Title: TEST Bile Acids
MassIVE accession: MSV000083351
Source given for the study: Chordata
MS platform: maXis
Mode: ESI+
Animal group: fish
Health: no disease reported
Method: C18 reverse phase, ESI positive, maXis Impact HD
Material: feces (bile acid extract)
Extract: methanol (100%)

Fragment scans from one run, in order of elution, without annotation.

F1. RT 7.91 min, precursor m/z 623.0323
mz = [269.9377, 287.9467, 289.9431, 290.9290, 291.9396, 329.9594, 331.9533, 333.9523, 351.9609, 353.9570, 373.9627, 393.9698, 413.9781, 415.9724, 455.9875, 457.9848, 475.9955, 477.9892, 478.9857, 540.0058, 541.0094, 558.0177, 623.0322];
rel_int = [4, 5, 7, 3, 4, 4, 11, 3, 6, 5, 4, 22, 17, 15, 20, 7, 21, 38, 5, 100, 10, 29, 91];

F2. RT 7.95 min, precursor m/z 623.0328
mz = [289.9444, 290.9267, 291.9391, 331.9537, 333.9500, 351.9595, 353.9559, 393.9703, 413.9766, 415.9753, 455.9898, 457.9855, 475.9963, 477.9907, 478.9875, 540.0070, 541.0109, 558.0193, 559.0201, 623.0341];
rel_int = [6, 4, 4, 11, 4, 8, 4, 20, 13, 12, 17, 5, 17, 35, 5, 94, 11, 30, 5, 100];

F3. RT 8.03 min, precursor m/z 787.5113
mz = [184.0733, 185.0766, 301.1399, 399.2509, 400.2545, 401.2628, 411.2515, 412.2542, 413.2669, 414.2708];
rel_int = [77, 5, 5, 100, 21, 3, 84, 18, 47, 7];

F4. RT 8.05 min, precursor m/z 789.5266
mz = [184.0732, 185.0772, 399.2512, 400.2536, 401.2570, 411.2500, 412.2541, 413.2668, 414.2707];
rel_int = [53, 4, 100, 27, 4, 46, 14, 80, 21];

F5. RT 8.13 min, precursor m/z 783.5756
mz = [184.0734, 301.1425, 393.2976, 394.3014, 413.2661, 414.2704];
rel_int = [14, 4, 100, 21, 51, 18];

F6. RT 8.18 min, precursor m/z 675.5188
mz = [180.0925, 184.0736, 185.0778, 189.1618, 207.1837, 283.1190, 284.2312, 321.2402, 322.2465, 353.1583, 355.2888, 377.2652, 378.2721, 393.2466, 561.4083, 562.4050, 673.4888, 675.5186];
rel_int = [1, 23, 2, 1, 1, 1, 1, 9, 2, 1, 1, 6, 4, 1, 2, 1, 1, 100];

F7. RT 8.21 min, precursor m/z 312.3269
mz = [97.0668, 100.0782, 101.1148, 102.0924, 116.1086, 130.1269, 144.1401, 167.1420, 172.1734, 191.1828, 214.2153, 312.3264];
rel_int = [2, 1, 1, 8, 4, 2, 2, 1, 1, 1, 1, 100];

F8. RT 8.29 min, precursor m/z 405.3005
mz = [121.0313, 124.9990, 149.0232, 150.0267, 184.0740, 264.2689, 265.2728];
rel_int = [4, 3, 100, 11, 77, 41, 7];

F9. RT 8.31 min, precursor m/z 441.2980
mz = [105.0711, 125.1014, 135.0789, 159.1160, 163.1548, 164.0716, 170.1151, 177.1591, 185.1267, 201.1637, 315.1523, 316.1631, 441.2980];
rel_int = [3, 3, 3, 3, 3, 3, 3, 4, 3, 4, 17, 4, 100];

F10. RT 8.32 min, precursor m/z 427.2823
mz = [163.1469, 169.0378, 178.9807, 216.1849, 301.1325, 302.1487, 315.1602, 317.2811, 324.3152, 425.2917, 425.3598, 427.2822];
rel_int = [6, 6, 5, 6, 6, 5, 12, 5, 5, 6, 80, 100];

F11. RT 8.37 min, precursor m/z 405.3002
mz = [121.0279, 149.0234, 150.0274, 184.0737, 185.0739, 264.2687, 265.2750];
rel_int = [3, 100, 12, 45, 7, 21, 7];

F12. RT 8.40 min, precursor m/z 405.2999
mz = [125.0003, 149.0241, 150.0257, 167.0353, 184.0739, 185.0748, 264.2689, 265.2728];
rel_int = [4, 100, 6, 3, 40, 4, 22, 4];

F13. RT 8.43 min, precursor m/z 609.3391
mz = [113.0778, 125.0994, 136.1253, 151.0766, 167.0947, 184.0715, 207.0961, 208.1087, 258.1462, 276.1538, 283.2563, 311.3234, 318.2585, 322.1622, 323.1715, 342.0405, 606.5199, 606.5540, 607.3996, 607.5333, 609.3409];
rel_int = [5, 7, 6, 5, 6, 6, 8, 6, 5, 6, 8, 6, 5, 10, 6, 5, 5, 6, 6, 6, 100];

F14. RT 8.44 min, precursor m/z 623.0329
mz = [245.9375, 269.9377, 287.9497, 289.9429, 290.9287, 291.9377, 329.9573, 331.9552, 333.9515, 351.9602, 353.9553, 373.9683, 393.9708, 395.9642, 413.9770, 415.9732, 455.9876, 457.9850, 475.9935, 477.9899, 478.9883, 540.0058, 541.0084, 558.0166, 559.0182, 623.0328];
rel_int = [4, 4, 4, 8, 4, 6, 3, 12, 4, 7, 5, 4, 23, 4, 15, 13, 23, 5, 24, 39, 5, 100, 13, 33, 5, 93];

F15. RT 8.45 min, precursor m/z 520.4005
mz = [120.0821, 124.0781, 127.1095, 142.9390, 149.0964, 163.1147, 168.0735, 181.1221, 184.0732, 190.1211, 191.1065, 192.1134, 208.0518, 208.1323, 209.1140, 219.0977, 226.2144, 232.1299, 233.1336, 250.1453, 251.1460, 254.1440, 255.1293, 278.1393, 296.1466, 297.1512, 383.3032, 408.2729, 409.2815, 520.3939];
rel_int = [3, 3, 3, 3, 13, 8, 3, 3, 10, 8, 36, 3, 4, 5, 10, 6, 3, 9, 7, 100, 16, 3, 3, 19, 15, 5, 4, 11, 5, 17];

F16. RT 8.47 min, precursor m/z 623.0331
mz = [269.9382, 287.9486, 289.9434, 290.9293, 291.9377, 329.9588, 331.9538, 333.9484, 351.9608, 353.9563, 373.9665, 393.9696, 395.9668, 413.9772, 415.9728, 455.9878, 457.9838, 475.9942, 477.9906, 478.9855, 540.0063, 541.0068, 558.0172, 559.0220, 623.0320];
rel_int = [4, 5, 7, 4, 5, 4, 13, 4, 7, 5, 5, 24, 4, 15, 13, 23, 7, 24, 39, 4, 100, 13, 33, 4, 96];

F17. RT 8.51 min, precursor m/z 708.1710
mz = [110.0740, 134.0925, 140.0469, 147.1163, 181.0847, 184.0752, 223.0620, 224.0661, 225.0637, 227.1349, 281.1892, 299.0546, 301.0556, 302.0590, 315.1328, 323.1882, 355.0765, 356.0742, 357.0739, 358.0710, 359.0617, 361.0268, 372.1060, 373.0971, 376.0848, 387.1602, 393.2167, 422.1747, 441.2849, 561.2410, 705.4982, 706.4692, 708.1698];
rel_int = [4, 5, 5, 5, 4, 7, 8, 8, 8, 6, 4, 7, 6, 7, 4, 5, 6, 10, 9, 8, 7, 12, 5, 4, 4, 4, 6, 4, 4, 4, 5, 5, 100];

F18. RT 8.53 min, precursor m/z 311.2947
mz = [121.0963, 207.1765];
rel_int = [100, 97];

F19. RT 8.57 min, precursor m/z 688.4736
mz = [133.1081, 157.1256, 159.1125, 184.0740, 185.0799, 216.1433, 234.1470, 235.1500, 244.1376, 245.1412, 247.0079, 251.0905, 262.1429, 263.1200, 272.1296, 280.1494, 290.1403, 308.1467, 309.2779, 341.1142, 390.2654, 405.2095, 433.2563, 457.3962, 514.3130, 516.3309, 517.3393, 519.4078, 574.3403, 576.3633, 577.3515, 628.4550, 629.4652, 630.4610, 686.4659, 688.4767];
rel_int = [3, 3, 3, 50, 4, 5, 4, 5, 4, 4, 3, 4, 7, 3, 7, 6, 6, 16, 3, 3, 3, 4, 3, 4, 5, 11, 3, 3, 4, 9, 4, 26, 5, 5, 13, 100];

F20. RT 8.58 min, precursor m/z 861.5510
mz = [149.0594, 163.1114, 184.0751, 205.1235, 219.1737, 267.1233, 415.1761, 416.1786, 417.1859, 471.2378, 472.2403, 527.3016, 528.3038, 529.3087, 563.2272, 564.2308, 581.2386, 582.2403, 583.3542, 619.2925, 620.2914, 637.3079, 675.3525, 676.3641, 731.4152, 732.4172];
rel_int = [5, 10, 3, 6, 8, 5, 100, 22, 4, 80, 24, 81, 21, 5, 20, 6, 16, 4, 4, 14, 6, 5, 13, 4, 9, 6];

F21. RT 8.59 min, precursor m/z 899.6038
mz = [199.1257, 205.1298, 219.1748, 220.1771, 413.2767, 414.2770, 481.2450, 509.3355, 681.4396, 895.6229, 899.6088];
rel_int = [5, 4, 100, 12, 5, 4, 4, 7, 6, 5, 47];

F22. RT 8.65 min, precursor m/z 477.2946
mz = [105.0686, 147.1164, 171.0773, 183.1178, 195.1399, 203.1789, 253.0434, 254.0464, 255.0498, 271.0538, 309.1051, 310.1056, 365.1671];
rel_int = [5, 22, 6, 6, 9, 8, 100, 18, 10, 14, 57, 7, 33];

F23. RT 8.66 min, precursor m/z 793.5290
mz = [175.1300, 184.0733, 185.0768, 222.8780, 253.1892, 673.5788, 677.5480, 678.5490, 695.5489, 696.5688, 713.5701, 714.5721, 715.5722, 716.5840];
rel_int = [4, 36, 3, 3, 3, 5, 7, 3, 8, 4, 100, 43, 12, 3];

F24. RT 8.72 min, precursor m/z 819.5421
mz = [184.0742, 185.0769, 663.5775, 682.5918, 685.5526, 699.5883, 703.5581, 704.5716, 721.5792, 722.5720, 739.5845, 740.5869, 741.5867, 815.5457];
rel_int = [44, 7, 4, 4, 4, 7, 9, 4, 7, 5, 100, 48, 11, 3];

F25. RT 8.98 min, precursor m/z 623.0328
mz = [287.9492, 289.9427, 331.9553, 351.9610, 353.9555, 373.9659, 393.9707, 413.9774, 415.9727, 455.9881, 457.9846, 475.9955, 477.9904, 478.9891, 540.0060, 541.0098, 558.0172, 623.0333];
rel_int = [5, 6, 12, 8, 5, 4, 22, 14, 13, 19, 7, 22, 38, 5, 100, 12, 39, 100];

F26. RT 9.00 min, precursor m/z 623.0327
mz = [269.9377, 274.9325, 287.9476, 289.9435, 331.9547, 351.9593, 353.9571, 373.9653, 393.9702, 395.9701, 413.9772, 415.9729, 455.9881, 457.9859, 475.9949, 477.9901, 478.9883, 540.0064, 541.0096, 558.0173, 559.0192, 623.0331];
rel_int = [4, 4, 4, 6, 11, 9, 4, 4, 19, 4, 14, 14, 19, 7, 20, 37, 5, 99, 12, 29, 4, 100];

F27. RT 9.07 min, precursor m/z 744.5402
mz = [149.0434, 164.0767, 175.1040, 184.0717, 216.0930, 262.1450, 280.1546, 285.0030, 290.1409, 305.1726, 308.1497, 326.1521, 378.0415, 553.3385, 572.3904, 632.4268, 682.5077, 684.5138, 685.5251, 687.5377, 727.5565, 742.5117, 744.5413];
rel_int = [5, 5, 5, 29, 5, 6, 9, 5, 8, 6, 22, 6, 5, 6, 9, 6, 6, 22, 8, 5, 5, 11, 100];

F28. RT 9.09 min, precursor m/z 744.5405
mz = [107.0896, 123.1163, 147.0988, 149.1381, 168.0627, 184.0728, 217.0092, 225.0529, 251.0901, 266.1475, 267.0932, 281.1543, 294.2765, 299.0806, 305.1774, 306.2376, 308.1469, 374.1672, 418.1899, 449.3345, 460.2668, 461.3035, 520.2764, 558.0077, 570.3679, 572.3931, 632.4092, 681.9988, 682.4925, 684.5129, 742.5186, 744.5386];
rel_int = [5, 5, 5, 6, 5, 7, 5, 5, 10, 5, 4, 5, 8, 5, 6, 5, 16, 5, 5, 5, 5, 5, 5, 5, 5, 8, 5, 5, 5, 16, 6, 100];

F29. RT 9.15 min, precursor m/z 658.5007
mz = [104.1153, 117.0945, 126.1002, 135.1179, 225.0745, 242.1503, 265.1288, 266.2581, 321.2469, 322.1271, 374.2613, 416.2408, 434.2493, 477.3184, 546.3802, 547.3825, 548.3840, 620.5370, 655.4397, 656.4924, 658.5012];
rel_int = [3, 2, 2, 2, 2, 2, 3, 3, 6, 4, 2, 2, 14, 4, 16, 6, 2, 2, 2, 5, 100];

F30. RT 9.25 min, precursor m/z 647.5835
mz = [99.0825, 107.0842, 111.0822, 135.1155, 139.1137, 147.1223, 150.1384, 163.1522, 181.0887, 205.1684, 210.1881, 211.1503, 247.2401, 263.2426, 264.2651, 265.2539, 277.2579, 282.2801, 283.2800, 284.2844, 292.2609, 294.2813, 295.2836, 306.2749, 320.2603, 321.2646, 323.3062, 337.2831, 338.2871, 349.2905, 366.2758, 366.3088, 644.5376, 645.5032];
rel_int = [4, 4, 4, 5, 5, 4, 7, 5, 4, 5, 5, 5, 6, 6, 5, 35, 10, 56, 6, 4, 4, 100, 15, 6, 37, 15, 9, 14, 9, 4, 5, 12, 8, 10];

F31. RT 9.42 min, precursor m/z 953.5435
mz = [149.0567, 163.1114, 164.1200, 205.1218, 231.1045, 415.1767, 416.1779, 471.2330, 472.2440, 563.2281, 564.2303, 565.2381, 619.2916, 620.2964, 621.3024, 675.3516, 676.3547, 677.3533, 711.2797, 729.2971, 730.2900, 731.4172, 732.4204, 733.4139, 767.3451];
rel_int = [7, 24, 3, 9, 4, 20, 7, 8, 4, 100, 40, 7, 52, 23, 4, 50, 24, 6, 12, 6, 4, 34, 19, 7, 4];

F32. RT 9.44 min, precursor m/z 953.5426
mz = [107.0516, 149.0592, 163.1109, 205.1196, 267.1220, 415.1780, 416.1731, 471.2395, 472.2406, 513.2425, 527.3036, 563.2293, 564.2336, 565.2345, 619.2877, 620.2936, 621.2908, 675.3514, 676.3564, 677.3517, 711.2734, 712.3055, 729.2847, 731.4134, 732.4133, 733.4159, 767.3469, 823.4011];
rel_int = [5, 9, 27, 7, 3, 28, 8, 8, 6, 5, 5, 100, 34, 13, 69, 29, 8, 48, 22, 6, 5, 4, 7, 49, 13, 5, 4, 5];

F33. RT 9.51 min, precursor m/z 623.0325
mz = [269.9391, 289.9445, 329.9560, 331.9547, 351.9623, 373.9648, 393.9710, 395.9680, 413.9764, 415.9739, 455.9882, 457.9834, 475.9935, 477.9898, 478.9871, 540.0072, 541.0070, 558.0173, 559.0186, 623.0326];
rel_int = [4, 7, 4, 11, 6, 4, 20, 4, 11, 14, 18, 5, 21, 32, 4, 98, 11, 33, 4, 100];

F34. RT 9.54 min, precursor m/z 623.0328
mz = [269.9390, 287.9497, 289.9450, 290.9272, 331.9537, 333.9505, 351.9608, 353.9565, 393.9719, 395.9673, 413.9771, 415.9741, 455.9878, 457.9841, 475.9942, 477.9887, 540.0071, 541.0097, 558.0178, 559.0195, 623.0323];
rel_int = [4, 4, 7, 5, 10, 4, 8, 5, 25, 4, 14, 13, 19, 6, 24, 38, 97, 13, 28, 4, 100];

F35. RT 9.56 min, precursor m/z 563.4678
mz = [149.0598, 151.0367, 153.0526, 163.1096, 177.1679, 181.0467, 181.0816, 191.1075, 207.1063, 209.1173, 209.1621, 210.1219, 231.1398, 237.1123, 238.1156, 240.2712, 265.1785, 281.2985, 282.2811, 291.1572, 293.1759, 299.3082, 309.3283, 310.3112, 311.3088, 327.3361, 561.4116, 561.4440, 561.4899];
rel_int = [5, 3, 10, 4, 4, 8, 3, 6, 4, 100, 3, 17, 7, 59, 10, 4, 4, 9, 43, 5, 4, 3, 9, 29, 4, 6, 3, 3, 4];

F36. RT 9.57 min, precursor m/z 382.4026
mz = [138.1368, 159.0867, 203.0593, 382.4057];
rel_int = [6, 5, 5, 100];

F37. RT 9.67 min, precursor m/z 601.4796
mz = [107.0858, 135.1146, 214.1495, 256.2648, 294.2789, 303.2771, 541.4119, 599.4973, 601.4807];
rel_int = [3, 3, 2, 2, 6, 2, 3, 4, 100];

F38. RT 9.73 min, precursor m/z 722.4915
mz = [439.2036, 440.2083, 495.2663, 496.2712, 497.2729, 551.3290, 552.3316, 553.3349, 607.3924, 608.3952, 609.3980, 663.4539, 664.4585, 665.4611, 685.4360];
rel_int = [17, 4, 93, 27, 4, 100, 36, 7, 81, 34, 6, 36, 17, 4, 26];

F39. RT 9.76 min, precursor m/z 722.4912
mz = [439.2038, 440.2072, 495.2665, 496.2701, 497.2755, 551.3287, 552.3320, 553.3341, 607.3917, 608.3948, 609.3975, 663.4541, 664.4566, 665.4616, 685.4359];
rel_int = [14, 3, 82, 25, 4, 100, 35, 7, 84, 32, 6, 42, 19, 4, 21];

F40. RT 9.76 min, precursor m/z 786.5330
mz = [123.0915, 124.0874, 125.0843, 184.0713, 439.2019, 495.2655, 496.2678, 551.3293, 552.3345, 607.3928, 608.3960, 609.4021, 663.4547, 664.4592];
rel_int = [4, 100, 14, 5, 4, 38, 10, 41, 17, 41, 17, 4, 20, 8];
